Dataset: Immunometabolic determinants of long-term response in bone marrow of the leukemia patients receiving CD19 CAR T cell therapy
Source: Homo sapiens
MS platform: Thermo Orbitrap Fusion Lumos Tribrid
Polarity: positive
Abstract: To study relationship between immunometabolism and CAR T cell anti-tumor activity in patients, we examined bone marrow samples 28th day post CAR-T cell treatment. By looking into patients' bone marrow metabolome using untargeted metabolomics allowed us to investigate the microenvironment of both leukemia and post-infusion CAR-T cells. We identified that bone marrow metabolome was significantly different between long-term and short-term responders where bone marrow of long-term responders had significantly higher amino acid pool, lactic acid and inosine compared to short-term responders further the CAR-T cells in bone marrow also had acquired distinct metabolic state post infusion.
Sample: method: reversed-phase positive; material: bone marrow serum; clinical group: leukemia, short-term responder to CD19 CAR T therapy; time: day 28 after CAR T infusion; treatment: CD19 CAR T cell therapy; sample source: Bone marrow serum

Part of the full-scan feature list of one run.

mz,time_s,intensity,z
393.209,384,2.3e6,-
501.872,384,1.9e6,-
755.790,384,1.8e6,2
506.859,384,1.6e6,3
940.694,385,5.3e6,-
491.335,385,5.3e6,1
889.477,385,3.4e6,1
562.298,385,3.2e6,-
388.254,385,2.0e6,-
239.105,385,2.0e6,-
940.757,385,1.9e6,-
231.353,385,1.9e6,-
104.524,385,1.4e6,-
624.282,385,1.1e6,-
234.173,385,1.0e6,-
265.118,386,3.4e6,-
833.432,386,2.6e6,2
113.964,386,2.3e6,-
637.313,386,1.8e6,-
547.282,386,1.7e6,-
547.031,387,2.1e6,-
546.780,387,1.2e6,-
897.954,387,1.1e6,2
568.789,389,5.0e6,2
568.538,389,3.2e6,2
757.715,389,1.4e6,3
680.307,389,3.4e6,2
416.213,390,1.4e6,-
596.290,390,1.1e6,3
539.558,390,4.0e6,3
574.958,390,1.9e6,3
819.823,390,1.5e6,2
517.063,390,1.3e6,1
839.796,390,1.3e6,2
560.200,390,1.2e6,3
552.207,390,1.1e6,3
686.184,390,9.9e5,3
557.195,390,9.0e5,-
432.280,391,3.6e6,1
1260.635,391,1.9e6,2
642.052,391,1.2e6,-
855.400,391,1.1e6,3
641.802,391,9.1e5,2
663.005,391,1.7e6,-
267.180,391,1.3e6,1
795.405,391,1.2e6,-
795.204,391,1.2e6,-
795.605,391,9.6e5,-
443.250,392,6.7e6,1
202.217,392,2.9e6,1
215.125,392,1.3e6,-
289.162,392,9.3e5,-
200.201,393,1.6e6,1
988.750,393,9.4e5,-
492.019,393,8.8e5,-
452.074,394,2.7e6,1
445.735,394,1.4e6,2
447.118,394,1.0e6,-
446.260,394,9.9e5,-
425.240,394,2.6e6,2
751.652,395,1.7e6,2
627.314,395,1.6e6,1
751.903,395,1.5e6,-
702.511,395,1.3e6,-
751.402,395,9.9e5,1
774.397,396,1.6e6,-
645.499,396,1.4e6,3
774.597,396,1.2e6,-
645.332,396,1.2e6,3
774.196,396,1.1e6,-
699.366,396,1.1e6,3
460.239,397,1.2e6,-
141.959,397,9.8e5,-
560.114,397,5.1e6,1
476.306,397,4.0e6,1
416.069,397,3.0e6,1
414.054,397,2.5e6,1
113.964,397,2.3e6,-
128.951,397,1.4e6,-
169.977,397,1.2e6,-
318.181,397,9.7e5,-
646.356,397,8.7e5,1
791.999,398,3.1e6,-
791.798,398,2.2e6,-
792.199,398,2.2e6,-
402.111,398,1.7e6,-
792.399,398,1.6e6,-
791.598,398,1.5e6,1
137.987,398,1.3e6,-
561.266,399,6.1e6,1
304.056,400,1.1e6,-
490.286,400,9.7e5,1
328.233,400,8.9e5,1
313.155,400,4.4e6,1
169.086,400,1.5e6,1
240.181,402,6.4e6,1
245.136,402,2.7e6,1
776.836,402,1.9e6,2
223.154,402,1.5e6,-
268.212,402,1.1e6,-
520.332,402,2.9e6,1
637.282,403,1.3e6,-
251.175,404,4.9e6,1
591.829,404,3.7e6,2
565.225,404,9.7e5,2
352.166,405,1.0e6,-
260.186,405,3.7e6,1
839.341,406,1.9e6,1
249.196,406,1.5e6,-
444.752,406,1.3e6,2
126.136,406,1.2e6,-
714.036,406,9.0e5,3
743.047,406,4.0e6,3
564.359,407,2.5e6,1
530.104,407,1.5e6,1
1196.587,407,1.3e6,2
372.259,407,1.2e6,1
430.244,407,8.8e5,-
779.610,408,2.9e6,-
952.744,408,2.7e6,-
779.519,408,2.6e6,-
714.727,408,2.5e6,-
779.428,408,2.4e6,-
779.701,408,2.4e6,-
952.521,408,2.2e6,-
857.269,408,2.0e6,2
857.370,408,2.0e6,-
857.470,408,1.9e6,-
857.671,408,1.9e6,-
1071.585,408,1.9e6,-
857.571,408,1.8e6,-
1071.335,408,1.6e6,-
714.559,408,1.6e6,3
714.643,408,1.6e6,-
779.792,408,1.5e6,-
714.476,408,1.4e6,3
178.289,408,1.4e6,-
659.748,408,1.3e6,-
952.855,408,1.3e6,-
1071.209,408,1.2e6,2
779.337,408,1.2e6,-
1071.460,408,1.1e6,2
659.671,408,1.0e6,-
779.883,408,1.0e6,-
659.825,408,9.4e5,-
296.070,408,2.8e6,-
472.102,408,2.5e6,1
489.129,408,1.4e6,-
857.169,408,1.1e6,-
659.902,408,9.0e5,-
281.196,411,8.8e5,1
284.207,412,1.8e6,1
608.385,412,1.8e6,1
612.972,412,1.3e6,3
294.160,412,1.0e6,-
560.114,412,9.4e5,1
416.286,413,1.5e6,1
128.951,413,1.2e6,-
545.800,413,1.0e6,-
428.069,413,6.6e6,1
400.169,413,2.2e6,2
434.204,413,1.7e6,-
412.159,413,1.6e6,2
433.208,413,1.5e6,-
783.364,413,1.4e6,1
991.465,413,1.2e6,-
991.609,413,1.2e6,-
867.534,413,1.1e6,-
991.752,413,9.6e5,-
407.651,413,9.6e5,-
450.051,413,9.1e5,1
991.322,414,9.1e5,-
308.176,414,1.7e6,-
248.165,414,1.2e6,-
128.951,415,1.2e6,-
652.411,415,9.4e5,-
649.563,417,1.5e6,2
649.312,417,1.2e6,2
342.249,417,1.1e6,1
347.204,417,1.2e6,1
128.951,417,1.1e6,-
325.222,417,1.0e6,1
123.080,417,9.8e5,-
328.112,417,9.0e5,1
125.986,418,1.4e6,-
139.075,418,1.2e6,-
460.312,418,1.0e6,1
680.337,418,6.4e6,3
346.122,418,2.0e6,-
646.655,418,1.4e6,3
601.266,418,1.4e6,1
237.149,418,1.3e6,1
1020.000,418,1.0e6,2
616.807,420,6.9e6,-
616.557,420,5.9e6,2
821.739,420,4.3e6,3
617.308,420,2.5e6,-
319.129,421,3.6e6,1
301.119,421,3.6e6,1
302.103,421,2.0e6,-
